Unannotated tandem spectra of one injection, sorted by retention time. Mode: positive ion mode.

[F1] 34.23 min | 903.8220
886.7254 35
868.8011 6
629.2837 3
606.5137 4
605.5638 4
604.4464 100
603.4891 51
602.6058 14
573.6442 4

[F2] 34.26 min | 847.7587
830.5236 78
812.7951 12
602.5197 20
578.5048 6
577.6382 8
576.4977 100
575.3829 52
574.3892 75
573.4320 45
550.8601 5
550.3068 30
549.5034 23
548.3723 30
547.4202 19

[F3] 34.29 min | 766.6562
749.5103 6
731.5805 3
605.6320 5
604.6489 2
577.4441 33
576.5793 2
495.4254 3
493.2971 100
492.3778 4
469.4511 2
468.3970 3
467.3125 82
466.3390 7
465.3186 10

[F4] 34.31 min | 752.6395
735.5585 7
717.3173 5
591.5187 2
577.3849 36
481.3924 6
479.2841 100
478.3167 2
465.4300 3
455.2443 2
454.4039 2
453.2775 76

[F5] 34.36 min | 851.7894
834.7341 7
580.6116 4
579.4547 4
578.4543 100
577.4315 44
576.2619 2
552.4259 36
551.4653 20

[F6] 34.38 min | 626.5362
609.3204 12
465.8321 3
465.2942 100
327.1149 31

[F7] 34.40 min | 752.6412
735.3369 10
717.3612 3
591.5033 3
577.3976 48
481.5633 3
479.2667 100
478.5304 3
477.3829 3
465.2852 4
455.5266 4
454.3160 3
453.2829 98
452.3428 5
451.4148 6

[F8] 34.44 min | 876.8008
859.5836 41
841.5562 5
605.5549 5
603.4675 67
602.4871 13
601.4387 2
579.5203 7
578.4463 6
577.4244 100
576.4275 8
575.4687 6

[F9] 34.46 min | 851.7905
834.6557 8
580.3787 4
578.4422 100
577.4394 43
576.4736 4
552.4505 39
551.4598 15
550.4655 5

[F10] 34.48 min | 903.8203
886.6638 38
630.3424 9
629.3676 4
606.4276 21
605.4418 5
604.5561 100
603.4598 82
602.4565 17
578.2870 7
576.6599 5

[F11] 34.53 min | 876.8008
859.5146 44
858.5646 3
841.7030 4
605.6108 3
604.4871 2
603.4092 69
602.4556 9
601.4407 3
579.5350 7
578.5142 6
577.4266 100
576.4998 11
575.4464 7

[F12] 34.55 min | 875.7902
859.1302 8
858.5595 100
840.7210 15
604.5758 14
603.5654 7
602.4518 85
601.5245 37
578.4420 51
577.4832 23
576.4191 70
575.4354 41

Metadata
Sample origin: Mus musculus
MS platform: LTQ-FT Thermo Scientific
Preparation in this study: Lipid droplets isolated from mouse liver, lipids extracted, diluted 1:50 for TG and 1:3 for phospholipids; reverse-phase C18 UHPLC (Hypersil GOLD) with positive ESI on LTQ-FT Ultra.
Run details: method: phospholipid positive mode LC-MS, FT-ICR; material: hepatocyte lipid droplets; genotype: wild type; treatment: fed high-fat diet
Dataset: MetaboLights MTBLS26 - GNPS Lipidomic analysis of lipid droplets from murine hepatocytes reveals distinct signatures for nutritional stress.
